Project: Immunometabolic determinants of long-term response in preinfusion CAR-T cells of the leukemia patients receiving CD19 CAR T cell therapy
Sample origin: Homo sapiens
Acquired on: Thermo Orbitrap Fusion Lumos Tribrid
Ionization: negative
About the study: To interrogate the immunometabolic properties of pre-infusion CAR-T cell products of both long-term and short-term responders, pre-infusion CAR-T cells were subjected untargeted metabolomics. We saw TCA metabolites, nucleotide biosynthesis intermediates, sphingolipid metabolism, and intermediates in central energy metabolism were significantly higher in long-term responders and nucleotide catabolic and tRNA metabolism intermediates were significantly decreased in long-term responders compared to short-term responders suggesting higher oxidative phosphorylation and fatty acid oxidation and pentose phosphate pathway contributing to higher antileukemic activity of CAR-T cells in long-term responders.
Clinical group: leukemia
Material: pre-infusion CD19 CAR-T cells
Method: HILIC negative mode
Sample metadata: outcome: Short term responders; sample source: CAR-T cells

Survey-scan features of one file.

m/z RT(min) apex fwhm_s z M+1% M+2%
175.025 8.10 2.0e5 4 - - -
131.035 8.10 1.7e5 52 - - -
103.004 8.10 1.7e5 8 - - -
91.030 8.10 1.2e5 4 - - -
99.009 8.10 1.2e5 6 - - -
257.028 8.10 1.1e5 9 - - -
314.873 8.10 1.0e5 30 - - -
315.927 8.10 9.4e4 32 - - -
430.835 8.10 6.9e4 32 1 32 -
157.014 8.10 3.8e4 4 - - -
306.040 8.10 3.7e4 3 - - -
142.020 8.11 1.6e5 42 - - -
280.997 8.11 6.9e4 23 - - -
85.029 8.11 5.5e4 54 - - -
356.920 8.11 3.1e4 22 - - -
316.926 8.11 8.1e4 32 - - -
215.017 8.11 3.5e4 7 - - -
358.975 8.11 3.1e4 22 - - -
334.938 8.12 3.0e5 22 1 22 -
195.051 8.12 1.7e5 9 1 10 -
98.025 8.12 1.3e5 60 - - -
253.086 8.12 8.4e4 11 - - -
364.889 8.12 7.3e4 21 - - -
474.854 8.12 6.1e4 30 - - -
139.001 8.12 5.9e4 8 - - -
199.023 8.12 5.2e4 4 - - -
221.004 8.12 4.3e4 16 - - -
117.929 8.12 2.7e4 72 - - -
371.119 8.13 3.0e5 28 1 16 -
250.981 8.13 1.9e5 23 - - -
255.075 8.13 8.9e4 8 - - -
311.098 8.13 7.9e4 26 - - -
197.994 8.13 7.9e4 61 - - -
202.038 8.13 7.2e4 3 - - -
178.984 8.13 7.0e4 68 - - -
453.123 8.13 6.5e4 29 - - -
387.026 8.13 5.9e4 7 - - -
154.966 8.13 5.6e4 4 - - -
375.894 8.13 5.2e4 31 - - -
195.089 8.13 4.5e4 9 - - -
294.942 8.13 4.1e4 20 - - -
375.097 8.13 3.5e4 29 - - -
392.906 8.13 3.0e4 19 - - -
213.038 8.13 3.0e4 14 - - -
293.891 8.14 2.3e5 33 - - -
288.909 8.14 2.1e5 25 - - -
116.929 8.14 1.9e5 60 - - -
113.024 8.14 1.7e5 34 - - -
254.906 8.14 1.1e5 32 - - -
316.982 8.14 8.5e4 34 - - -
202.055 8.14 7.4e4 5 - - -
172.966 8.14 2.7e4 13 - - -
458.898 8.14 2.6e4 29 - - -
257.960 8.15 1.2e5 31 - - -
234.929 8.15 5.1e4 23 - - -
293.945 8.15 4.5e4 21 - - -
376.892 8.15 3.8e4 9 - - -
235.921 8.15 3.7e4 20 - - -
311.902 8.16 1.4e5 34 - - -
312.899 8.16 9.3e4 37 - - -
287.911 8.16 6.9e4 21 - - -
336.935 8.16 4.8e4 14 - - -
211.931 8.16 4.4e4 28 - - -
296.052 8.16 2.6e4 6 - - -
174.041 8.17 3.0e5 5 1 6 -
88.004 8.19 2.4e5 19 - - -
96.970 8.19 1.8e5 7 - - -
198.991 8.19 4.8e4 67 - - -
91.030 8.19 1.3e5 5 - - -
100.004 8.19 1.3e5 21 - - -
258.958 8.19 1.0e5 23 - - -
156.944 8.19 5.4e4 36 - - -
202.038 8.19 4.4e4 9 - - -
99.009 8.20 8.9e4 2 - - -
141.023 8.20 4.9e4 12 - - -
164.039 8.20 3.0e4 8 - - -
171.078 8.20 2.7e4 70 - - -
398.120 8.21 5.8e4 8 - - -
268.901 8.21 5.8e4 22 - - -
172.965 8.21 2.9e4 10 - - -
289.908 8.21 2.7e4 23 - - -
112.999 8.22 2.6e5 9 - - -
127.051 8.22 2.3e5 6 - - -
313.113 8.22 8.1e4 4 - - -
397.004 8.22 4.1e4 6 - - -
230.039 8.22 3.5e4 6 - - -
124.004 8.22 3.2e4 32 - - -
319.027 8.23 1.7e5 6 1 10 -
457.168 8.23 1.0e5 5 1 20 -
400.976 8.23 3.1e4 6 - - -
235.953 8.24 2.8e5 56 - - -
87.045 8.24 4.1e4 68 - - -
309.068 8.24 4.0e4 6 - - -
412.825 8.24 3.9e4 33 - - -
128.035 8.25 2.2e5 31 - - -
99.009 8.25 9.3e4 3 - - -
139.001 8.25 5.4e4 4 - - -
203.020 8.25 3.6e4 6 - - -
193.036 8.26 2.9e4 10 - - -
202.054 8.27 8.4e4 5 - - -
103.040 8.27 7.8e4 111 - - -
346.879 8.27 3.9e4 21 - - -
201.681 8.27 2.8e4 4 - - -
73.029 8.28 3.0e5 10 - - -
366.886 8.28 3.7e4 22 - - -
416.141 8.28 6.5e4 5 - - -
272.086 8.28 5.7e4 6 - - -
214.913 8.28 3.0e4 29 - - -
174.041 8.29 3.1e5 4 - - -
274.880 8.29 4.6e4 29 - - -
189.013 8.29 3.2e4 4 - - -
337.967 8.29 2.9e4 6 - - -
279.997 8.29 2.9e4 8 - - -
359.948 8.29 2.8e4 6 - - -
202.116 8.29 2.7e4 6 - - -
278.000 8.30 3.0e5 6 - - -
313.931 8.30 2.1e5 52 - - -
186.038 8.30 1.6e5 6 - - -
74.025 8.30 1.6e5 8 - - -
294.888 8.30 1.5e5 53 - - -
231.060 8.30 6.8e4 4 - - -
355.978 8.30 6.6e4 6 1 24 -
159.078 8.30 3.6e4 16 - - -
202.033 8.30 3.0e4 5 - - -
161.994 8.31 3.9e4 5 - - -
202.123 8.32 3.1e4 10 - - -
124.122 8.33 2.7e5 5 - - -
131.046 8.33 1.5e5 2 - - -
155.947 8.33 7.2e4 57 - - -
332.884 8.33 6.8e4 31 - - -
202.038 8.33 3.4e4 4 - - -
284.098 8.35 8.8e4 4 - - -
111.020 8.37 2.7e5 44 - - -
91.030 8.37 1.4e5 5 - - -
99.009 8.37 1.2e5 7 - - -
138.042 8.37 7.0e4 7 - - -
253.086 8.37 3.8e4 9 - - -
178.293 8.37 3.3e4 5 - - -
236.105 8.37 3.2e4 68 - - -
202.060 8.38 2.3e5 4 - - -
201.684 8.38 1.2e5 4 - - -
242.052 8.38 1.1e5 5 - - -
308.099 8.38 8.2e4 7 - - -
188.056 8.38 6.5e4 7 - - -
97.029 8.38 4.2e4 9 - - -
152.986 8.38 3.8e4 6 - - -
383.114 8.38 3.7e4 6 - - -
183.063 8.38 2.8e4 4 - - -
172.966 8.38 2.7e4 4 - - -
114.020 8.39 1.7e5 20 - - -
221.012 8.39 1.3e5 5 - - -
225.061 8.39 8.3e4 5 - - -
277.033 8.39 4.5e4 5 - - -
311.109 8.39 4.2e4 5 - - -
255.961 8.39 4.1e4 14 - - -
222.062 8.39 3.9e4 5 - - -
162.015 8.39 3.8e4 4 - - -
113.036 8.40 1.6e5 7 - - -
98.025 8.40 1.3e5 24 - - -
213.049 8.40 1.1e5 7 - - -
125.024 8.40 9.9e4 7 - - -
305.011 8.40 4.6e4 9 - - -
140.012 8.40 3.3e4 6 - - -
183.103 8.40 2.9e4 102 - - -
124.122 8.40 2.6e5 9 - - -
237.062 8.40 4.0e4 6 - - -
88.004 8.41 2.4e5 13 - - -
175.025 8.41 1.9e5 2 - - -
72.993 8.41 1.8e5 13 - - -
147.030 8.41 1.1e5 34 - - -
257.028 8.41 9.7e4 4 - - -
132.030 8.41 5.4e4 3 - - -
159.030 8.41 5.4e4 7 - - -
215.017 8.41 4.1e4 10 - - -
177.041 8.41 3.7e4 11 - - -
283.029 8.41 3.3e4 7 - - -
299.029 8.41 3.0e4 21 - - -
360.035 8.41 2.9e4 3 - - -
189.088 8.41 2.7e4 5 - - -
101.024 8.42 1.8e5 87 1 9 -
296.051 8.42 1.4e5 7 - - -
182.022 8.42 4.4e4 6 - - -
221.066 8.42 3.3e4 11 - - -
213.017 8.42 3.1e4 12 - - -
112.999 8.43 2.8e5 16 1 5 -
214.968 8.43 4.5e4 35 - - -
131.083 8.43 3.6e4 5 - - -
388.014 8.44 4.0e4 6 - - -
435.861 8.45 4.2e4 30 - - -
436.858 8.45 2.7e4 26 - - -
174.955 8.46 2.2e5 57 - - -
115.004 8.46 1.4e5 5 - - -
159.066 8.46 6.0e4 76 - - -
377.085 8.46 4.9e4 6 - - -
366.886 8.46 3.4e4 6 - - -
212.928 8.46 3.2e4 31 - - -
286.898 8.46 2.9e4 15 - - -
314.980 8.46 2.6e4 14 - - -
146.966 8.47 5.9e4 6 - - -
237.950 8.47 2.8e4 30 - - -
282.957 8.48 4.2e4 7 - - -
309.040 8.48 3.1e4 7 - - -
129.056 8.48 1.7e5 74 - - -
91.030 8.48 1.3e5 5 - - -
209.934 8.48 1.2e5 36 - - -
257.015 8.48 3.4e4 74 - - -
250.994 8.49 5.3e4 6 - - -
200.955 8.49 3.1e4 6 - - -
201.687 8.50 6.5e4 6 - - -
92.025 8.51 9.7e4 111 - - -
288.969 8.51 3.6e4 5 - - -
202.476 8.52 8.1e4 6 - - -
324.945 8.52 4.4e4 5 - - -
173.082 8.52 3.9e4 101 - - -
116.025 8.53 1.8e5 8 - - -
173.004 8.53 6.7e4 20 - - -
157.051 8.53 5.5e4 61 - - -
115.004 8.54 2.5e5 8 - - -
168.991 8.54 1.9e5 8 - - -
737.084 8.54 7.2e4 5 - - -
136.991 8.54 5.6e4 77 - - -
245.114 8.54 5.4e4 6 - - -
231.062 8.54 4.6e4 3 - - -
263.949 8.54 4.6e4 11 - - -
382.100 8.54 4.1e4 4 - - -
355.088 8.54 4.1e4 33 - - -
505.982 8.54 3.1e4 9 - - -
231.088 8.54 2.7e4 19 - - -
406.022 8.55 1.3e5 5 - - -
263.940 8.55 1.1e5 53 - - -
246.968 8.55 6.7e4 5 - - -
472.158 8.55 6.2e4 4 - - -
357.025 8.55 5.4e4 4 - - -
178.009 8.55 4.9e4 4 - - -
173.045 8.55 4.2e4 36 - - -
503.012 8.55 4.1e4 5 - - -
215.092 8.55 3.3e4 60 - - -
71.014 8.55 3.0e4 16 - - -
141.056 8.55 2.9e4 14 - - -
171.066 8.56 1.1e5 27 - - -
153.991 8.56 9.4e4 7 - - -
205.082 8.56 8.8e4 5 - - -
516.054 8.56 5.5e4 3 - - -
86.514 8.56 4.8e4 6 - - -
86.516 8.56 4.2e4 6 - - -
520.021 8.56 4.1e4 5 - - -
127.076 8.56 3.9e4 18 - - -
257.078 8.56 3.7e4 5 - - -
347.103 8.56 3.2e4 8 - - -
348.087 8.56 3.2e4 3 - - -
454.994 8.56 2.8e4 3 - - -
290.969 8.56 2.7e4 15 - - -
123.902 8.56 2.7e4 32 - - -
220.971 8.56 2.7e4 6 - - -
693.119 8.56 2.9e5 4 1 21 8
88.004 8.56 2.3e5 14 - - -
111.009 8.56 1.5e5 9 - - -
715.101 8.56 1.5e5 5 1 24 -
138.971 8.56 6.4e4 4 - - -
261.073 8.56 4.1e4 5 - - -
123.022 8.56 3.4e4 8 - - -
502.010 8.57 1.8e5 6 - - -
114.028 8.57 1.1e5 14 - - -
202.055 8.57 1.1e5 6 - - -
171.006 8.57 1.1e5 5 - - -
112.015 8.57 8.7e4 101 - - -
130.957 8.57 4.8e4 22 - - -
368.037 8.58 2.6e5 7 1 12 -
450.041 8.58 2.0e5 7 - - -
331.072 8.58 2.0e5 4 1 12 -
466.014 8.58 2.0e5 7 1 14 -
116.929 8.58 1.8e5 23 - - -
73.029 8.58 1.8e5 3 - - -
444.033 8.58 1.6e5 6 1 16 -
510.062 8.58 1.2e5 7 1 17 -
165.019 8.58 9.3e4 41 - - -
187.072 8.58 6.9e4 7 - - -
532.044 8.58 6.7e4 7 - - -
487.996 8.58 5.0e4 10 - - -
459.996 8.58 4.6e4 5 - - -
404.014 8.58 4.5e4 6 - - -
89.814 8.58 4.2e4 9 - - -
178.291 8.58 4.1e4 4 - - -
565.948 8.58 4.0e4 6 - - -
324.050 8.58 4.0e4 3 - - -
353.053 8.58 3.9e4 4 - - -
548.018 8.58 3.8e4 7 - - -
272.088 8.58 3.2e4 5 - - -
356.090 8.58 2.6e4 6 - - -
128.035 8.59 2.0e5 12 - - -
156.001 8.59 5.3e4 74 - - -
336.898 8.59 4.1e4 20 - - -
510.007 8.59 4.0e4 7 - - -
124.122 8.60 2.4e5 8 - - -
202.109 8.60 5.1e4 23 - - -
269.983 8.60 3.1e4 6 - - -
94.981 8.61 3.1e5 19 - - -
378.134 8.61 3.9e4 5 - - -
203.030 8.61 3.5e4 3 - - -
256.896 8.62 4.5e4 14 - - -
246.109 8.62 4.0e4 10 - - -
201.077 8.62 3.4e4 55 - - -
116.025 8.63 2.0e5 7 1 9 37
121.030 8.63 1.9e5 74 - - -
166.984 8.63 6.5e4 21 - - -
260.976 8.63 5.1e4 13 - - -
73.029 8.64 2.5e5 14 - - -
138.980 8.64 1.0e5 9 - - -
338.898 8.64 4.9e4 12 - - -
131.035 8.64 1.1e5 6 - - -
99.009 8.64 1.0e5 208 - - -
241.023 8.64 6.9e4 6 - - -
202.043 8.64 6.9e4 9 - - -
257.028 8.64 6.8e4 9 - - -
243.062 8.64 6.5e4 7 - - -
670.093 8.64 5.3e4 4 - - -
359.051 8.64 4.7e4 6 - - -
399.144 8.64 4.4e4 9 - - -
280.023 8.64 4.2e4 5 - - -
202.112 8.64 4.2e4 4 - - -
139.001 8.64 3.4e4 7 - - -
274.906 8.64 3.3e4 12 - - -
692.074 8.64 3.3e4 4 - - -
278.931 8.64 3.2e4 10 - - -
194.940 8.64 3.1e4 10 - - -
401.006 8.65 2.2e5 5 - - -
202.048 8.65 7.4e4 7 - - -
382.995 8.65 5.5e4 5 - - -
112.999 8.66 2.8e5 17 - - -
91.030 8.66 1.3e5 3 - - -
421.005 8.66 7.7e4 5 - - -
647.065 8.66 5.1e4 4 - - -
211.000 8.66 4.4e4 22 - - -
116.035 8.67 1.3e5 220 - - -
175.072 8.67 1.1e5 9 - - -
464.969 8.67 8.2e4 5 - - -
199.023 8.67 4.6e4 7 - - -
89.814 8.67 3.8e4 5 - - -
134.018 8.67 3.7e4 20 - - -
201.114 8.67 3.5e4 25 - - -
187.061 8.67 2.7e4 26 - - -
205.206 8.67 2.7e4 8 - - -
427.013 8.68 2.5e5 6 1 14 -
234.976 8.68 2.1e5 31 - - -
405.032 8.68 1.7e5 6 1 10 -
442.987 8.68 1.2e5 5 - - -
478.983 8.68 8.9e4 5 - - -
302.005 8.68 6.8e4 6 - - -
156.998 8.68 6.5e4 69 - - -
509.016 8.68 3.7e4 6 - - -
402.008 8.68 3.0e4 5 - - -
111.020 8.69 2.9e5 15 - - -
391.094 8.69 3.0e4 7 - - -
435.862 8.69 2.7e4 7 - - -
201.026 8.70 5.2e4 45 - - -
220.971 8.70 3.2e4 8 - - -
299.029 8.70 3.0e4 5 - - -
311.015 8.70 2.8e4 5 - - -
217.003 8.71 2.1e5 44 - - -
315.928 8.71 5.1e4 5 - - -
216.098 8.71 4.1e4 8 - - -
278.997 8.71 2.8e4 11 - - -
88.004 8.72 2.3e5 26 - - -
115.040 8.72 2.2e5 51 - - -
116.025 8.72 2.1e5 18 - - -
72.993 8.72 1.6e5 9 - - -
235.953 8.72 1.5e5 6 - - -
91.030 8.72 1.3e5 6 - - -
131.035 8.72 1.3e5 5 - - -
236.971 8.72 7.7e4 29 - - -
268.942 8.72 7.5e4 31 - - -
313.931 8.72 6.0e4 4 - - -
250.981 8.72 5.9e4 5 - - -
233.978 8.72 5.3e4 54 - - -
193.036 8.72 5.0e4 6 - - -
211.931 8.72 4.2e4 6 - - -
287.911 8.72 4.2e4 4 - - -
156.030 8.72 3.3e4 23 - - -
217.026 8.72 3.1e4 8 - - -
204.087 8.72 2.9e4 6 - - -
274.880 8.72 2.9e4 9 - - -
364.889 8.72 2.8e4 4 - - -
268.901 8.72 2.7e4 6 - - -
396.876 8.72 2.7e4 4 - - -
235.920 8.72 2.6e4 8 - - -
286.912 8.72 2.7e5 4 - - -
175.025 8.72 1.2e5 3 - - -
288.909 8.72 1.2e5 4 - - -
202.809 8.72 7.5e4 2 - - -
267.072 8.72 3.9e4 6 - - -
231.978 8.72 3.8e4 29 - - -
212.928 8.72 3.0e4 7 - - -
273.891 8.72 2.9e4 19 - - -
224.989 8.73 4.0e4 30 - - -
124.122 8.74 2.2e5 7 - - -
250.031 8.74 2.2e5 2 - - -
369.022 8.74 1.2e5 3 - - -
191.067 8.74 5.8e4 4 - - -
249.055 8.74 2.9e4 5 - - -
287.986 8.75 2.5e5 2 - - -
